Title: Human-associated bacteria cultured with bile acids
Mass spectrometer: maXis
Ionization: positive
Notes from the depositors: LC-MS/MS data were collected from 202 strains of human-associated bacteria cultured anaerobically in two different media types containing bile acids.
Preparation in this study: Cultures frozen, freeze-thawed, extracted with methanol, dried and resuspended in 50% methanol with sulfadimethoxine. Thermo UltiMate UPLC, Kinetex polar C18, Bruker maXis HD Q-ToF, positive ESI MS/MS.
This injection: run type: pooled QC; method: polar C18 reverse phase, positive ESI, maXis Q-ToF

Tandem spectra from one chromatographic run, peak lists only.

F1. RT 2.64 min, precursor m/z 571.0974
302.077 16
301.073 100
293.014 14

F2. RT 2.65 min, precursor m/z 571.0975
302.076 14
301.073 100
293.015 15
279.090 6

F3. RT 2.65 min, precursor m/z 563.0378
509.704 6
462.072 6
449.551 5
364.013 15
363.006 38
362.895 5
353.120 7
347.032 5
346.010 8
345.002 28
327.327 5
326.990 21
314.019 6
309.993 5
308.978 32
303.082 6
301.074 9
297.208 8
295.008 5
294.022 11
293.014 100
290.004 6
282.133 5
279.090 36
271.036 5
250.012 6
239.862 5
212.998 5
206.039 7
204.045 12
200.088 6
186.038 6
158.007 10
156.012 26
137.002 6
92.050 9

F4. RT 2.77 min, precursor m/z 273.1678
273.167 6
268.020 8
256.130 10
228.922 13
228.903 10
219.938 13
216.865 9
213.935 8
204.933 7
195.983 9
192.911 19
189.952 9
187.081 10
187.060 10
184.939 9
182.950 13
182.056 9
167.022 8
161.106 8
160.980 7
156.930 6
156.010 42
148.093 7
117.986 7
110.060 10
109.053 19
108.043 100
102.949 8
97.991 10
96.042 10
93.050 18
92.049 25
76.974 12

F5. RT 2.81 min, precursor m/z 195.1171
180.882 7
171.036 7
165.021 7
157.017 5
155.081 7
154.970 7
151.083 5
149.011 10
148.113 9
140.959 8
136.045 7
135.045 96
133.061 6
131.914 11
130.997 6
114.948 7
113.996 9
108.955 10
108.051 16
107.047 100
106.992 5
99.063 11
90.907 7
87.009 11
84.959 15
78.951 10

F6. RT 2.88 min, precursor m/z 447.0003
437.215 8
426.976 8
417.964 7
398.966 7
383.986 9
381.994 7
378.993 32
378.007 12
376.995 46
360.986 19
359.997 8
358.992 85
347.978 18
342.971 14
341.932 7
340.978 25
324.963 13
323.969 10
322.964 20
314.011 8
310.005 8
287.024 7
285.019 33
272.996 7
250.000 7
241.038 7
239.015 7
235.019 7
158.006 10
157.016 14
156.011 100
155.870 6
132.014 13
130.016 21
108.046 28
92.049 15

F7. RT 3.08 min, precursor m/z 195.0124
176.894 5
174.975 6
167.066 9
161.093 5
156.956 6
155.091 8
155.037 7
154.077 6
150.081 6
148.087 5
136.044 5
135.044 100
134.940 7
134.886 5
132.005 8
131.988 4
125.858 6
124.110 5
123.115 7
122.018 7
118.951 9
116.988 5
109.960 7
108.054 4
107.050 56
107.029 5
96.996 6
91.052 14
76.927 5

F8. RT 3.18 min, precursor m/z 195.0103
179.022 6
174.989 5
172.042 9
147.087 6
144.964 6
143.940 6
142.079 7
141.966 8
136.048 13
135.044 100
131.002 7
124.112 14
108.052 6
107.050 35
102.969 5
98.059 17
91.053 4
84.959 7

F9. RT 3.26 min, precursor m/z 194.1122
183.912 6
165.963 7
156.974 9
154.075 12
153.141 9
152.932 6
149.010 8
146.967 4
140.948 7
136.046 16
135.044 100
130.999 5
129.026 5
127.968 8
124.110 7
122.026 7
116.960 8
114.987 6
107.049 24
105.066 6
102.950 4
99.957 6
97.013 7
80.992 5
79.043 4

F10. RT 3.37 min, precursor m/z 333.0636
333.065 100
331.259 5
331.215 9
330.916 8
328.933 5
294.922 5
293.059 5
290.928 5
280.926 6
279.036 6
278.942 6
276.901 6
249.968 10
248.921 10
237.969 9
226.887 8
214.955 9
201.993 9
176.027 8
162.014 7
160.040 6
109.045 8
108.045 7
97.992 8
93.057 8

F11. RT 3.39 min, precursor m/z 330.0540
312.086 45
311.079 49
310.970 57
307.074 43
305.073 45
301.022 43
300.095 37
299.991 41
286.961 39
283.031 37
272.980 51
270.951 80
267.991 57
263.905 29
250.931 67
246.948 43
244.985 29
242.947 69
238.941 40
238.916 47
214.091 67
184.933 45
177.051 43
156.078 46
139.139 39
127.053 67
108.043 77
84.960 100

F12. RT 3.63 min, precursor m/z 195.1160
180.095 12
164.977 4
163.040 14
158.986 6
152.083 9
150.890 4
138.991 7
136.047 30
135.044 100
120.046 5
112.993 5
110.104 6
107.050 31
99.001 6
98.067 7
91.058 8
89.938 9
84.962 7

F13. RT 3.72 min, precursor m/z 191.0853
191.087 100
189.071 32
189.021 4
179.077 5
178.082 8
176.986 4
176.062 5
169.015 4
168.946 7
166.071 4
166.017 4
165.070 29
164.060 6
148.990 5
140.006 4
138.995 4
136.965 6
135.041 27
133.016 7
107.050 9
99.987 7
81.957 5

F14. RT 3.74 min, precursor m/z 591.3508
279.195 19
278.191 100
233.132 15
117.069 6
105.071 5
91.054 5

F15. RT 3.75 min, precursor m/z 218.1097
218.108 74
216.089 14
215.084 9
204.084 14
203.086 100
202.078 44
199.998 6
190.968 5
174.966 6
168.024 5
164.906 5
131.002 7
109.101 5

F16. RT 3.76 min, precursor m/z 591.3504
279.195 26
278.190 100
234.137 9
233.133 26
105.070 7

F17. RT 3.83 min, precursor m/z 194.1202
192.053 6
191.083 5
178.100 6
177.092 9
168.923 6
166.079 9
149.031 4
135.045 100
132.964 8
131.003 7
117.021 5
116.992 5
108.054 7
107.048 27
102.989 7
82.061 6
81.070 5

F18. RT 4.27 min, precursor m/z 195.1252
177.005 6
174.973 9
171.051 6
154.969 4
137.080 6
136.045 6
135.044 100
126.044 7
111.101 4
107.049 47
105.959 5
105.069 6
102.950 4
98.984 4
91.054 5
84.960 10
79.053 10

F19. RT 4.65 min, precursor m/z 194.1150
194.115 4
136.050 6
135.113 4
135.044 100
132.994 6
119.004 6
118.980 5
118.961 5
108.051 12
107.048 34
106.073 4
105.072 5
97.994 6
93.018 7
89.040 6

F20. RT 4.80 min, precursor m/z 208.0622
184.115 42
175.013 35
171.029 58
166.859 30
165.051 59
160.004 36
156.078 45
155.022 26
152.952 27
150.096 35
144.999 46
140.992 29
125.987 47
123.075 57
115.955 32
103.983 43
84.960 100

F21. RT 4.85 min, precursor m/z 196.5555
190.970 49
174.971 42
171.961 42
169.132 27
167.028 34
156.962 43
154.963 41
154.094 42
142.026 45
140.950 33
136.087 39
136.047 38
135.092 56
135.043 100
128.985 32
128.063 40
124.111 77
107.085 30
102.966 34
102.091 88
98.983 51
98.060 91
88.991 27
82.934 34
80.945 41

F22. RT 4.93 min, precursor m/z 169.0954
149.011 12
148.022 15
127.983 11
123.060 5
122.956 8
122.056 7
121.088 27
96.936 10
88.950 9
87.957 9
84.960 100

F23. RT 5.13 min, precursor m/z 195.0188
165.076 7
143.972 6
141.137 8
140.948 7
137.132 6
136.049 7
135.096 6
135.044 100
134.970 6
129.027 5
123.013 7
110.072 10
108.042 7
107.049 41
98.060 17
85.944 6

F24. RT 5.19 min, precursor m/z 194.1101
185.029 5
150.022 5
140.952 5
136.050 6
135.045 100
111.094 8
108.057 10
107.050 34
89.038 5

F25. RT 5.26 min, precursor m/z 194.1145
177.104 7
172.951 7
164.991 7
136.047 10
135.045 100
133.062 9
131.953 6
108.050 8
107.048 60
102.971 8
77.036 5

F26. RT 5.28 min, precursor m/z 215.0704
213.090 23
191.053 19
189.019 28
187.121 40
173.047 24
158.968 36
158.930 18
151.981 39
143.997 21
140.915 28
139.024 14
135.115 24
134.001 39
131.009 26
95.050 25
90.905 36
86.964 26
84.994 26
84.960 100

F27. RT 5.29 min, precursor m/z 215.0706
212.107 100
206.932 37
204.059 60
185.924 49
184.118 88
180.098 37
176.937 74
167.026 38
158.926 85
140.912 39
139.028 24
138.965 91
137.115 53
128.048 35
121.014 30
103.006 75
84.995 33

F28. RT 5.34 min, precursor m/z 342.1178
342.116 39
340.130 9
334.102 8
333.112 23
329.108 5
328.102 54
327.089 5
319.096 8
316.086 11
315.102 9
314.089 21
286.107 8
280.070 6
269.099 22
268.096 100
253.171 4
212.110 8

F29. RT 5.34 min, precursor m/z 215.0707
215.071 9
213.107 17
212.108 100
204.064 44
199.060 11
198.762 18
197.088 12
195.019 12
190.048 30
187.145 13
184.115 63
182.100 9
174.044 14
156.081 10
153.053 13
141.992 8
139.027 26
131.975 11
131.926 13
126.020 9
121.017 39
113.963 11
103.006 62
97.989 13
84.996 29
84.960 9

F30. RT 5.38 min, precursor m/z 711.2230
417.106 20
416.102 100
399.096 15
398.092 66
388.070 4
336.120 10
